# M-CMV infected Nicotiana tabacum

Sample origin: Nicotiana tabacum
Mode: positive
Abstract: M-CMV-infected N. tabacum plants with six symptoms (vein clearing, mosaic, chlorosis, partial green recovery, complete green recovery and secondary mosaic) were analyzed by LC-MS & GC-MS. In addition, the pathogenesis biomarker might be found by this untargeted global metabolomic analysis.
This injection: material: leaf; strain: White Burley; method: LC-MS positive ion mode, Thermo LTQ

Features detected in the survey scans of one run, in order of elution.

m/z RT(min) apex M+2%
749.0 5.85 1.5e4 -
971.9 5.85 1.4e4 -
245.2 5.85 1.3e4 -
360.2 5.86 6.7e4 -
765.7 5.86 5.1e4 -
386.2 5.86 3.9e4 -
244.2 5.86 3.8e4 -
385.5 5.86 3.6e4 -
925.7 5.86 2.5e4 -
320.4 5.86 1.9e4 -
839.4 5.86 1.9e4 -
365.4 5.86 1.8e4 -
892.5 5.86 1.7e4 -
366.5 5.86 1.6e4 -
197.2 5.86 1.4e4 -
715.7 5.86 1.3e4 -
440.3 5.86 6.1e4 -
463.8 5.86 5.1e4 -
853.8 5.86 3.1e4 -
838.9 5.86 2.4e4 -
439.5 5.86 1.9e4 -
418.0 5.86 1.5e4 -
827.7 5.87 5.6e4 -
122.8 5.87 4.6e4 -
823.7 5.87 2.9e4 -
469.6 5.87 2.3e4 -
118.2 5.87 2.0e4 -
667.4 5.87 1.9e4 -
847.8 5.87 1.9e4 -
445.5 5.87 1.5e4 -
991.9 5.87 1.4e4 -
915.9 5.87 1.3e4 -
462.7 5.87 1.3e4 -
778.4 5.88 5.6e4 -
775.7 5.88 5.4e4 -
322.4 5.88 5.0e4 -
785.8 5.88 4.4e4 -
936.7 5.88 4.2e4 -
855.2 5.88 2.4e4 -
621.6 5.88 2.3e4 -
930.7 5.88 2.2e4 -
323.3 5.88 2.0e4 -
863.9 5.88 1.8e4 -
85.1 5.88 1.7e4 -
860.8 5.88 1.7e4 -
622.7 5.88 1.7e4 -
926.8 5.88 1.5e4 -
945.9 5.88 1.5e4 -
741.5 5.88 1.5e4 -
716.2 5.88 1.3e4 -
643.9 5.89 2.1e4 -
934.7 5.89 2.0e4 -
836.8 5.89 1.7e4 -
367.4 5.89 2.7e4 -
362.3 5.89 2.7e4 -
300.3 5.89 2.0e4 -
642.2 5.89 2.0e4 -
800.6 5.89 1.8e4 -
644.8 5.89 1.8e4 -
288.4 5.89 1.7e4 -
883.4 5.89 1.5e4 -
770.4 5.89 1.4e4 -
227.0 5.90 5.3e4 -
854.2 5.90 4.8e4 -
901.9 5.90 4.0e4 -
641.7 5.90 3.9e4 -
906.7 5.90 3.1e4 -
643.0 5.90 3.0e4 -
164.2 5.90 2.7e4 -
862.1 5.90 1.8e4 -
114.9 5.90 1.7e4 -
859.9 5.90 1.7e4 -
637.5 5.90 1.6e4 -
363.2 5.90 1.6e4 -
616.1 5.90 1.6e4 -
466.2 5.90 1.6e4 -
448.3 5.90 1.6e4 -
315.2 5.90 1.5e4 -
802.8 5.90 1.4e4 -
334.4 5.90 1.3e4 -
898.8 5.90 1.3e4 -
98.8 5.90 1.3e4 -
913.8 5.90 1.3e4 -
803.9 5.91 6.1e4 -
789.9 5.91 3.3e4 -
431.5 5.91 2.8e4 -
82.9 5.91 2.8e4 -
788.8 5.91 2.3e4 -
877.9 5.91 2.2e4 -
471.6 5.91 1.9e4 -
919.8 5.91 1.8e4 -
982.3 5.91 1.7e4 -
900.3 5.91 1.7e4 -
846.8 5.91 1.3e4 -
834.8 5.92 2.8e4 -
432.3 5.92 3.2e4 -
200.1 5.92 2.3e4 -
784.4 5.92 2.1e4 -
289.3 5.92 1.5e4 -
632.2 5.92 1.3e4 -
